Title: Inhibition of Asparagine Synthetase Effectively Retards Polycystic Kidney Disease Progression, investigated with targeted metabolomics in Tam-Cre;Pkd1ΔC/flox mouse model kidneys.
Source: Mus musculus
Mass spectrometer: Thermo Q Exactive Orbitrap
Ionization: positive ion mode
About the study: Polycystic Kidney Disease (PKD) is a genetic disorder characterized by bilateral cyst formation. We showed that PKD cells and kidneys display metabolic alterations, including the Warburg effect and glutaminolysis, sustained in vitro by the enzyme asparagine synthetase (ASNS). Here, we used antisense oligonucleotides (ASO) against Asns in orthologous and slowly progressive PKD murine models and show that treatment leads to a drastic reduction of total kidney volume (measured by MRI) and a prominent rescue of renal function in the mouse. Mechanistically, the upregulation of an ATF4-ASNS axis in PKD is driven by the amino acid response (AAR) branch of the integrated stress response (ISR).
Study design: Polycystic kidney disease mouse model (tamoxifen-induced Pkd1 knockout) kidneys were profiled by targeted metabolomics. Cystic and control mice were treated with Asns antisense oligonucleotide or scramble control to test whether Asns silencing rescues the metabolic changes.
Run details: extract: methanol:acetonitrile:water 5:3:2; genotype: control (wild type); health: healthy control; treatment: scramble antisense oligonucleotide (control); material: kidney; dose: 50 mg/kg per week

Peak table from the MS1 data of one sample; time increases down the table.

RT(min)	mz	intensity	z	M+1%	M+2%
3.10	856.583	2.2e5	1	50	29
3.10	831.572	1.7e5	-	-	-
3.10	582.458	9.0e4	-	-	-
3.10	788.557	8.6e4	1	41	-
3.10	590.322	8.2e4	1	52	-
3.10	840.588	7.9e4	1	77	-
3.10	606.423	7.8e4	3	102	-
3.11	828.552	1.0e6	1	48	-
3.11	553.725	1.3e5	3	73	-
3.11	838.573	8.8e4	1	52	-
3.11	228.196	1.6e5	-	-	-
3.11	539.049	9.3e4	3	96	-
3.11	538.431	9.8e4	1	34	-
3.12	591.748	7.7e4	3	93	-
3.13	110.522	1.8e5	-	-	-
3.13	568.340	3.8e5	1	37	-
3.13	524.373	9.9e4	3	60	-
3.13	577.072	9.7e4	3	85	-
3.13	499.361	9.5e4	-	-	-
3.13	450.379	8.0e4	-	-	-
3.14	99.055	2.1e6	-	-	-
3.14	494.405	1.0e5	-	-	-
3.14	522.436	2.4e5	1	33	-
3.14	755.531	1.3e5	2	76	-
3.15	562.397	9.5e4	3	87	-
3.15	100.063	2.4e5	-	-	-
3.16	733.518	1.1e5	2	98	-
3.16	547.722	9.6e4	3	75	-
3.18	711.505	1.7e5	2	62	-
3.18	110.020	1.6e6	-	-	-
3.19	144.982	1.3e6	-	-	-
3.19	689.492	1.8e5	2	78	-
3.20	685.468	8.2e4	1	41	-
3.21	667.479	1.7e5	2	78	-
3.21	724.512	9.1e4	2	70	-
3.22	663.456	1.2e5	2	76	-
3.23	645.466	2.2e5	2	69	-
3.24	623.453	2.3e5	2	69	-
3.24	87.092	1.2e6	-	-	-
3.24	97.076	1.1e6	-	-	-
3.25	102.092	1.4e5	-	-	-
3.25	680.988	7.9e4	-	-	-
3.25	641.442	1.2e5	2	72	-
3.26	601.440	2.1e5	2	78	-
3.27	628.195	2.7e5	1	50	34
3.27	619.429	1.4e5	1	28	-
3.28	110.020	1.4e6	-	-	-
3.28	579.426	2.6e5	2	59	-
3.28	581.904	7.8e4	-	-	-
3.29	101.071	9.1e5	1	4	-
3.29	510.436	7.9e4	-	-	-
3.29	110.522	1.1e5	-	-	-
3.29	684.461	9.3e4	2	99	-
3.30	344.262	4.5e5	1	22	-
3.30	557.413	2.7e5	2	59	-
3.30	559.891	7.7e4	2	61	-
3.30	128.118	1.3e6	-	-	-
3.30	112.087	5.9e5	-	-	-
3.32	427.339	1.5e5	1	24	-
3.32	535.400	3.1e5	2	52	-
3.32	422.384	2.1e5	1	24	-
3.32	662.448	1.5e5	2	96	-
3.32	575.403	1.3e5	-	-	-
3.32	597.416	1.2e5	2	95	-
3.32	537.878	9.8e4	2	49	-
3.32	405.357	9.7e4	-	-	-
3.33	87.092	1.5e6	-	-	-
3.33	513.387	2.3e5	2	54	-
3.34	144.982	1.1e6	-	-	-
3.34	575.904	8.3e4	-	-	-
3.35	97.076	1.2e6	-	-	-
3.35	123.079	1.1e6	-	-	-
3.36	640.434	2.3e5	2	63	-
3.36	491.374	2.2e5	2	57	-
3.36	110.522	1.4e5	-	-	-
3.36	110.020	1.5e6	-	-	-
3.38	140.082	1.4e6	-	-	-
3.38	111.092	7.9e5	-	-	-
3.38	469.361	1.1e5	2	54	-
3.39	618.421	2.7e5	2	65	-
3.39	144.982	8.7e5	-	-	-
3.41	454.293	2.3e5	-	-	-
3.42	165.113	4.2e5	-	-	-
3.42	596.408	2.7e5	2	97	-
3.42	110.521	9.8e4	-	-	-
3.42	598.886	9.5e4	2	61	-
3.42	610.184	2.4e5	-	-	-
3.42	144.982	1.1e6	-	-	-
3.43	110.522	1.3e5	-	-	-
3.44	537.166	7.6e5	-	-	-
3.44	539.162	1.8e5	-	-	-
3.44	576.873	8.3e4	2	105	-
3.45	110.071	1.3e6	-	-	-
3.45	97.076	1.1e6	-	-	-
3.45	126.103	9.6e5	-	-	-
3.45	111.092	9.2e5	-	-	-
3.45	101.071	8.0e5	-	-	-
3.45	574.395	3.4e5	2	63	-
3.46	175.098	1.9e5	-	-	-
3.46	160.074	1.7e5	-	-	-
3.46	188.093	9.3e4	-	-	-
3.47	110.020	1.5e6	-	-	-
3.47	538.162	4.9e5	-	-	-
3.47	536.165	1.9e6	-	-	-
3.47	611.185	1.2e5	-	-	-
3.47	612.181	8.7e4	1	43	-
3.48	144.982	1.2e6	-	-	-
3.48	110.522	1.4e5	-	-	-
3.49	140.082	9.8e5	-	-	-
3.49	552.382	2.9e5	2	70	-
3.49	554.859	1.4e5	2	54	-
3.49	310.310	1.0e5	-	-	-
3.49	700.557	8.4e4	-	-	-
3.51	123.079	1.4e6	-	-	-
3.51	166.097	3.5e5	-	-	-
3.51	148.087	1.8e5	-	-	-
3.51	140.082	1.9e6	-	-	-
3.51	97.076	1.2e6	-	-	-
3.51	111.092	7.5e5	-	-	-
3.51	136.087	4.4e5	-	-	-
3.51	120.056	2.1e5	-	-	-
3.51	152.082	1.4e5	-	-	-
3.51	530.369	1.6e5	2	64	-
3.52	128.118	1.3e6	-	-	-
3.52	190.109	1.5e5	-	-	-
3.52	154.097	1.2e5	-	-	-
3.53	163.098	1.2e6	-	-	-
3.53	101.071	8.5e5	-	-	-
3.53	112.087	6.9e5	-	-	-
3.53	72.081	2.1e5	-	-	-
3.53	165.077	9.9e4	-	-	-
3.53	178.134	9.2e4	-	-	-
3.53	176.093	9.1e4	-	-	-
3.53	164.118	8.8e4	-	-	-
3.53	532.846	9.3e4	-	-	-
3.54	612.505	1.0e5	1	43	-
3.54	144.982	1.1e6	-	-	-
3.55	110.020	1.4e6	-	-	-
3.55	128.118	9.7e5	-	-	-
3.55	179.129	1.8e5	-	-	-
3.55	194.140	1.8e5	-	-	-
3.55	180.124	1.4e5	-	-	-
3.55	594.494	1.1e5	1	37	-
3.55	110.522	1.1e5	-	-	-
3.55	193.145	7.7e4	-	-	-
3.56	197.103	1.1e5	-	-	-
3.56	568.478	1.3e5	-	-	-
3.57	741.196	9.1e4	1	58	-
3.57	776.233	2.0e6	1	68	50
3.57	783.186	1.7e5	-	-	-
3.57	86.249	9.5e4	-	-	-
3.58	781.188	3.5e5	-	-	-
3.58	797.162	1.2e5	-	-	-
3.58	104.107	8.4e4	-	-	-
3.58	524.452	1.1e5	1	35	-
3.59	101.071	1.0e6	-	-	-
3.59	782.189	2.2e5	-	-	-
3.60	142.098	1.3e5	-	-	-
3.60	128.118	1.4e6	-	-	-
3.60	111.092	8.7e5	-	-	-
3.60	485.381	1.2e5	-	-	-
3.60	784.186	9.6e4	1	41	-
3.60	480.426	1.5e5	1	26	-
3.61	144.982	1.1e6	-	-	-
3.63	123.079	1.2e6	-	-	-
3.64	97.076	1.4e6	1	5	-
3.64	110.020	1.3e6	-	-	-
3.64	101.071	1.0e6	-	-	-
3.64	165.113	4.8e5	-	-	-
3.64	161.082	3.8e5	-	-	-
3.64	177.113	2.1e5	-	-	-
3.64	166.134	1.1e5	-	-	-
3.64	208.156	1.0e5	-	-	-
3.64	196.156	9.4e4	-	-	-
3.64	436.400	9.2e4	-	-	-
3.64	139.123	8.1e4	-	-	-
3.64	87.092	1.8e6	1	3	-
3.64	110.071	1.5e6	1	5	-
3.64	153.113	8.5e5	1	6	-
3.64	112.087	8.4e5	-	-	-
3.64	122.071	6.3e5	-	-	-
3.64	151.098	5.0e5	-	-	-
3.64	113.107	4.4e5	1	6	-
3.64	70.065	4.2e5	-	-	-
3.64	129.066	3.9e5	-	-	-
3.64	138.103	3.8e5	1	8	-
3.64	131.082	3.8e5	-	-	-
3.64	167.129	3.7e5	-	-	-
3.64	155.129	3.5e5	-	-	-
3.64	86.080	3.4e5	-	-	-
3.64	88.076	2.5e5	-	-	-
3.64	125.107	2.2e5	-	-	-
3.64	169.145	2.2e5	-	-	-
3.64	152.118	2.1e5	-	-	-
3.64	101.108	2.1e5	-	-	-
3.64	150.103	1.9e5	-	-	-
3.64	192.124	1.8e5	-	-	-
3.64	178.109	1.6e5	-	-	-
3.64	114.103	1.5e5	-	-	-
3.64	115.087	1.4e5	-	-	-
